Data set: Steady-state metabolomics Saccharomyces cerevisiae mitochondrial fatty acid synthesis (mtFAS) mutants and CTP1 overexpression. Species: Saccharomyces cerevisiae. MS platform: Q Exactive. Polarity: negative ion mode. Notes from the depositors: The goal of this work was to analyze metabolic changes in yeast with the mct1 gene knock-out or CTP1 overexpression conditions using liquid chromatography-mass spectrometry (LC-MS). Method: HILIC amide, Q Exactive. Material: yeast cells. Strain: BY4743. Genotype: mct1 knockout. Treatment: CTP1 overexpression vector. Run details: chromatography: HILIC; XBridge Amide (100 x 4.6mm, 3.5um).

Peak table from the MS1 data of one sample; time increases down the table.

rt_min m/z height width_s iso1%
11.62 130.932 1.8e6 7 -
11.62 253.948 6.0e6 16 -
11.63 221.067 2.0e6 22 -
11.63 186.079 1.6e6 9 -
11.64 131.047 4.5e6 11 -
11.65 267.963 8.8e6 16 -
11.65 163.063 2.6e6 20 -
11.66 214.049 5.7e6 10 6
11.66 114.937 5.3e6 7 -
11.66 116.935 2.3e6 8 -
11.67 281.979 2.0e6 15 -
11.68 365.940 1.8e6 13 -
11.69 130.041 7.2e6 15 -
11.69 171.068 4.5e6 15 -
11.69 157.052 4.1e6 9 -
11.69 120.057 4.1e6 22 9
11.69 148.052 3.5e6 22 10
11.69 134.036 3.3e6 20 -
11.69 131.037 2.7e6 8 -
11.69 144.057 2.5e6 14 -
11.69 159.068 2.5e6 15 -
11.69 175.063 2.2e6 16 -
11.69 187.063 1.8e6 9 -
11.69 160.052 1.8e6 16 -
11.69 150.068 1.8e6 24 -
11.69 133.052 1.7e6 21 -
11.69 162.068 1.7e6 10 -
11.69 123.057 1.7e6 22 -
11.69 198.079 1.6e6 10 -
11.69 183.068 1.6e6 9 -
11.69 210.079 1.6e6 3 -
11.69 133.041 1.5e6 21 -
11.70 156.057 1.5e6 9 -
11.71 110.025 1.8e6 13 -
11.73 436.906 2.5e6 8 -
11.73 250.093 9.7e6 12 -
11.73 142.051 8.1e6 12 -
11.73 352.945 6.8e6 8 9
11.73 112.041 5.1e6 7 8
11.73 139.976 4.3e6 9 -
11.73 160.062 4.2e6 12 -
11.73 190.072 4.1e6 12 -
11.73 128.960 3.5e6 11 -
11.73 220.083 3.4e6 12 -
11.73 254.968 3.2e6 9 -
11.73 119.035 3.2e6 12 -
11.73 202.073 3.1e6 13 -
11.73 154.051 3.1e6 12 12
11.73 124.041 2.7e6 14 -
11.73 232.083 2.7e6 12 -
11.73 280.104 2.6e6 13 -
11.73 240.952 2.0e6 8 -
11.73 172.062 1.7e6 15 -
11.73 289.995 1.7e6 11 -
11.73 338.929 4.6e6 8 11
11.73 450.922 3.3e6 8 -
11.76 131.037 1.8e6 2 -
11.76 354.943 1.6e6 8 -
11.76 86.025 1.5e6 15 -
11.77 338.109 3.0e6 15 14
11.77 94.030 1.7e6 14 -
11.78 131.037 2.7e6 3 -
11.78 89.015 2.0e6 15 -
11.78 107.026 1.9e6 24 -
11.78 189.078 1.5e6 20 -
11.78 214.073 2.0e6 13 -
11.80 112.041 5.3e6 5 -
11.80 428.847 4.5e6 9 -
11.80 526.824 2.6e6 8 -
11.80 512.809 2.3e6 7 -
11.80 313.855 1.6e6 9 -
11.80 403.556 3.9e6 12 -
11.80 343.865 2.1e6 8 -
11.81 332.868 4.7e6 11 -
11.81 321.130 2.6e6 6 13
11.81 430.845 1.6e6 9 -
11.82 131.037 2.2e6 1 -
11.82 414.831 3.5e6 9 -
11.83 251.097 1.0e7 3 -
11.83 217.109 2.9e6 3 13
11.83 148.071 2.7e6 3 -
11.83 131.047 2.6e6 2 -
11.84 302.839 3.6e6 11 -
11.84 87.009 1.8e6 40 -
11.84 588.711 1.5e6 8 -
11.84 218.877 8.0e6 17 -
11.84 490.734 3.6e6 11 -
11.85 504.749 4.5e6 9 -
11.85 83.025 2.5e6 4 -
11.85 492.731 1.5e6 9 -
11.85 406.773 6.9e6 11 -
11.85 506.747 2.1e6 7 -
11.85 602.727 1.9e6 7 -
11.86 131.047 2.8e6 2 -
11.86 318.852 2.7e6 12 -
11.86 408.770 2.5e6 11 -
11.86 392.757 7.6e6 15 -
11.86 116.929 5.6e6 6 -
11.86 566.636 2.9e6 12 -
11.87 134.916 3.1e6 21 -
11.87 658.551 2.3e6 13 -
11.87 234.891 2.1e6 9 -
11.87 79.957 2.7e6 4 -
11.87 394.754 2.6e6 16 -
11.88 278.981 5.4e6 2 9
11.88 158.939 2.7e6 2 -
11.88 114.020 2.5e6 3 -
11.88 158.010 1.8e6 1 -
11.89 107.037 3.0e6 4 -
11.89 216.008 1.9e6 2 -
11.89 438.092 2.2e6 9 -
11.90 656.554 3.8e6 13 -
11.90 273.003 3.6e6 2 -
11.90 406.066 2.2e6 1 -
11.90 568.633 1.8e6 12 -
11.90 252.915 1.8e6 3 -
11.90 176.998 9.5e6 2 4
11.90 138.971 7.5e6 3 -
11.90 131.037 3.0e6 5 -
11.90 191.013 1.5e6 2 -
11.91 239.077 3.0e6 11 -
11.91 79.957 6.3e6 2 -
11.91 484.672 6.3e6 15 -
11.91 196.885 3.9e6 4 -
11.91 158.939 3.6e6 3 -
11.91 620.595 3.0e6 14 -
11.91 129.020 1.9e6 6 -
11.92 109.041 2.5e6 3 -
11.93 225.062 3.2e6 8 -
11.93 486.669 1.5e6 12 -
11.94 194.937 4.8e6 17 -
11.96 132.057 4.5e6 1 -
11.96 130.041 4.1e6 2 -
11.96 91.030 4.0e6 2 -
11.96 145.052 2.9e6 2 -
11.96 171.068 2.5e6 1 -
11.96 131.036 2.5e6 2 -
11.96 191.013 2.1e6 2 -
11.96 618.598 4.8e6 14 -
11.96 612.955 4.4e6 10 -
11.96 477.032 3.3e6 10 -
11.96 650.912 2.7e6 10 -
11.96 402.133 2.2e6 6 -
11.97 582.638 4.7e6 13 -
11.97 754.523 1.5e6 12 -
11.97 560.994 1.6e6 9 -
11.98 387.114 1.1e7 10 15
11.98 448.713 1.7e6 13 -
11.98 79.957 9.9e6 2 -
11.98 384.115 2.1e6 8 -
11.99 580.641 8.2e6 13 -
11.99 814.533 2.4e6 10 -
11.99 575.009 1.8e6 8 -
12.00 446.716 8.7e6 16 -
12.00 410.756 1.5e6 13 -
12.00 312.790 1.5e6 15 -
12.00 816.530 1.8e6 10 -
12.01 97.965 1.6e6 2 -
12.01 342.112 2.8e6 9 -
12.01 718.563 2.3e6 12 -
12.01 177.922 2.0e6 9 -
12.02 678.609 6.1e6 12 -
12.02 180.922 3.6e6 18 -
12.02 106.041 4.8e6 2 -
12.04 408.759 8.7e6 15 -
12.04 544.683 7.3e6 13 -
12.04 716.565 3.4e6 13 -
12.05 156.991 4.3e6 3 -
12.05 97.960 8.6e6 11 -
12.05 272.837 2.8e6 16 -
12.05 914.498 2.8e6 9 -
12.05 546.681 1.7e6 11 -
12.06 680.606 3.6e6 13 -
12.08 234.888 3.4e6 10 -
12.09 644.648 4.7e6 10 -
12.09 912.501 4.4e6 8 -
12.09 194.937 2.7e6 2 -
12.09 780.572 2.5e6 8 -
12.09 641.653 1.7e6 9 -
12.10 179.883 4.8e6 5 -
12.11 259.839 7.6e6 8 -
12.11 233.883 4.1e6 15 -
12.11 236.877 2.0e6 15 -
12.12 778.574 8.9e6 10 -
12.12 508.724 3.3e6 7 -
12.15 106.041 3.8e6 2 -
12.16 176.998 6.5e6 2 -
12.21 579.947 1.9e6 7 -
12.23 121.956 1.5e6 3 -
12.24 196.932 3.7e6 14 -
12.24 445.027 3.4e6 6 -
12.24 715.870 1.9e6 4 -
12.25 330.851 1.9e6 9 -
12.25 195.927 3.8e6 13 -
12.25 314.864 1.7e6 7 -
12.28 488.756 2.5e6 5 -
12.28 97.964 2.5e6 2 -
12.28 98.959 4.8e6 3 -
12.29 204.051 1.6e6 6 -
12.30 113.036 1.9e6 12 -
12.30 294.083 8.9e6 8 -
12.30 176.998 3.4e6 2 -
12.31 138.971 6.7e6 9 -
12.31 420.996 9.3e6 6 10
12.31 174.938 8.3e6 3 -
12.31 352.833 5.6e6 6 -
12.31 158.939 2.5e6 2 -
12.32 218.905 6.4e6 5 -
12.32 392.051 2.8e6 6 -
12.32 472.782 3.3e6 5 -
12.32 236.056 1.9e6 39 -
12.33 439.095 2.0e6 4 17
12.33 132.057 1.5e6 8 -
12.33 684.998 1.9e6 4 25
12.34 336.859 5.6e6 5 -
12.34 401.130 4.1e6 6 20
12.34 456.808 1.8e6 4 -
12.34 440.079 1.5e6 9 -
12.35 341.109 6.7e6 7 15
12.35 157.026 2.1e6 15 -
12.35 587.030 2.3e6 4 22
12.35 254.865 1.7e6 5 -
12.36 134.048 3.8e6 7 -
12.36 78.959 8.3e6 3 -
12.36 179.056 7.8e6 8 8
12.36 238.891 2.8e6 4 -
12.37 109.041 1.6e6 10 -
12.37 85.030 1.9e6 10 -
12.37 323.029 7.9e6 10 -
12.37 116.929 3.7e6 9 -
12.37 130.088 3.7e6 31 10
12.37 196.886 3.0e6 3 -
12.37 186.930 2.3e6 4 -
12.38 118.942 3.2e6 5 -
12.38 200.945 3.0e6 4 -
12.39 300.049 1.9e6 5 -
12.40 141.017 6.2e6 19 -
12.40 106.041 7.0e6 7 6
12.40 557.081 2.3e6 6 18
12.41 333.059 3.3e6 5 -
12.42 178.885 8.5e6 8 -
12.42 196.895 6.9e6 8 -
12.42 133.015 5.6e6 12 5
12.42 115.004 2.1e6 13 -
12.43 216.919 9.7e6 8 -
12.43 154.063 4.2e6 9 -
12.43 272.000 2.8e6 5 -
12.43 221.067 1.6e6 12 -
12.43 198.909 1.6e6 9 -
12.43 236.903 1.6e6 1 -
12.44 662.102 8.5e6 5 25
12.44 782.060 4.7e6 5 24
12.44 562.036 2.9e6 5 19
12.44 352.852 1.7e6 7 -
12.44 232.893 1.7e6 9 -
12.46 336.878 2.9e6 7 -
12.46 194.937 1.7e6 7 -
12.46 237.028 7.7e6 6 9
12.46 435.056 4.8e6 4 11
12.46 638.031 4.7e6 4 -
12.46 660.013 1.9e6 5 19
12.47 112.041 1.6e6 10 -
12.48 220.900 1.5e6 6 -
12.48 78.961 6.6e6 6 -
12.48 174.947 1.9e6 11 -
12.49 158.926 5.8e6 8 -
12.49 352.862 3.1e6 6 -
12.49 296.895 2.1e6 6 -
12.49 336.888 5.9e6 7 -
12.49 318.877 3.7e6 7 -
12.49 330.879 2.5e6 6 -
12.49 434.865 2.5e6 5 -
12.49 450.839 1.6e6 6 -
12.49 472.822 1.5e6 6 -
12.50 232.902 4.9e6 14 -
12.51 112.041 4.7e6 2 -
12.51 134.048 9.9e6 1 8
12.51 187.025 6.5e6 6 9
12.51 334.851 1.8e6 7 -
12.51 314.905 8.0e6 8 -
12.51 125.025 5.4e6 7 11
12.51 456.848 2.4e6 6 -
12.51 214.892 2.0e6 14 -
12.52 106.041 5.7e6 1 -
12.52 145.015 1.7e6 4 -
12.53 157.026 1.9e6 20 -
12.53 111.009 3.3e6 2 -
12.53 596.018 2.3e6 6 -
12.53 440.089 1.9e6 10 -
12.54 134.048 9.9e6 6 -
12.54 678.020 3.4e6 4 20
12.54 580.044 3.0e6 5 -
12.54 143.035 2.5e6 12 -
12.54 656.038 1.9e6 5 -
12.54 441.110 1.8e6 5 -
12.55 113.025 7.3e6 8 -
12.55 113.036 1.9e6 18 -
12.55 232.062 1.8e6 8 20
12.56 166.975 8.9e6 5 -
12.56 178.973 5.9e6 13 -
12.56 164.957 5.0e6 13 -
12.56 383.131 4.5e6 5 -
12.56 559.065 3.2e6 6 -
12.56 482.149 3.1e6 5 21
12.56 119.035 3.0e6 7 -
12.56 190.072 2.5e6 5 -
12.56 693.994 2.3e6 5 -
12.56 362.107 2.1e6 6 18
12.56 498.123 2.1e6 5 25
12.56 262.093 1.6e6 5 20
12.56 600.155 9.5e6 4 19
12.56 574.035 9.4e6 5 15
12.56 89.025 8.8e6 5 -
12.56 322.114 6.9e6 6 16
12.56 376.102 6.9e6 4 13
12.56 280.104 6.6e6 5 12
12.56 70.030 6.2e6 5 -
12.56 378.982 5.9e6 4 12
12.56 160.062 5.7e6 4 8
12.56 202.072 5.7e6 5 -
12.56 520.105 5.1e6 5 17
12.56 318.059 4.8e6 5 -
12.56 460.084 4.6e6 5 17
12.56 260.026 4.4e6 4 -
12.56 127.002 4.0e6 7 -
12.56 71.014 4.0e6 8 -
12.56 131.035 4.0e6 7 -
12.56 130.051 3.8e6 5 -
12.56 506.089 3.5e6 6 -
12.56 422.128 3.5e6 5 16
12.56 536.079 3.4e6 7 17
12.56 356.990 3.0e6 6 -
12.56 681.258 2.2e6 4 38
12.56 304.104 2.2e6 5 22
12.56 408.113 2.2e6 6 -
12.56 484.108 1.9e6 6 -
12.56 172.062 1.6e6 5 -
12.56 403.120 1.5e6 5 19
12.57 232.083 1.0e7 5 11
12.57 124.041 5.8e6 9 8
12.57 468.133 2.7e6 5 25
12.57 522.064 2.2e6 6 -
12.57 94.030 2.2e6 7 -
12.57 168.991 1.8e6 4 -
12.57 122.025 1.5e6 2 -
12.57 154.051 2.0e6 4 -
12.57 73.029 2.0e6 14 -
12.57 184.062 1.6e6 6 -
12.58 101.025 5.0e6 33 -
12.58 319.078 1.6e6 11 -
12.59 154.999 3.4e6 3 -
12.60 161.046 8.1e6 50 -
12.61 113.025 6.1e6 8 -
12.61 159.030 1.7e6 13 -
12.61 322.045 5.7e6 6 -
12.61 117.020 2.0e6 10 -
12.62 96.973 1.0e7 6 -
12.62 275.125 2.8e6 5 -
12.62 78.961 2.8e6 4 -
12.62 401.069 1.6e6 7 18
12.64 284.910 1.6e6 3 -
12.64 401.016 3.1e6 4 14
12.65 289.033 4.6e6 4 8
12.66 106.041 3.0e6 4 -
12.73 112.013 7.2e6 1 -
12.73 193.024 4.7e6 7 -
12.73 310.978 1.5e6 5 -
12.75 129.020 1.1e7 7 -
12.75 85.030 8.4e6 9 5
12.75 604.070 7.9e6 6 21
12.75 147.030 3.6e6 7 -
12.75 169.000 5.1e6 7 5
12.79 168.991 2.5e6 6 -
12.79 541.035 1.9e6 3 16
12.79 160.962 1.7e6 5 -
12.79 519.052 7.9e6 3 -
12.79 199.001 4.8e6 6 5
12.79 120.013 3.6e6 6 5
12.79 448.004 3.0e6 4 14
12.79 406.992 2.3e6 1 20
12.79 357.000 1.9e6 7 -
12.79 394.956 1.8e6 5 -
12.79 545.984 1.6e6 3 -
12.80 239.017 6.7e6 10 8
12.80 356.990 2.3e6 5 10
12.80 138.981 1.7e6 6 -
12.82 113.025 3.4e6 25 -
12.84 87.009 7.1e6 2 -
12.84 275.017 2.2e6 7 9
12.85 549.167 1.8e6 5 22
12.85 643.117 1.6e6 5 25
12.86 120.013 2.6e6 11 -
12.86 204.991 1.5e6 9 -
12.87 368.059 8.9e6 6 -
12.87 601.140 7.0e6 4 23
12.87 112.013 4.1e6 3 -
12.87 587.134 5.0e6 9 26
12.87 620.021 2.7e6 5 20
12.89 742.069 2.5e6 6 -
12.89 341.079 1.7e6 6 -
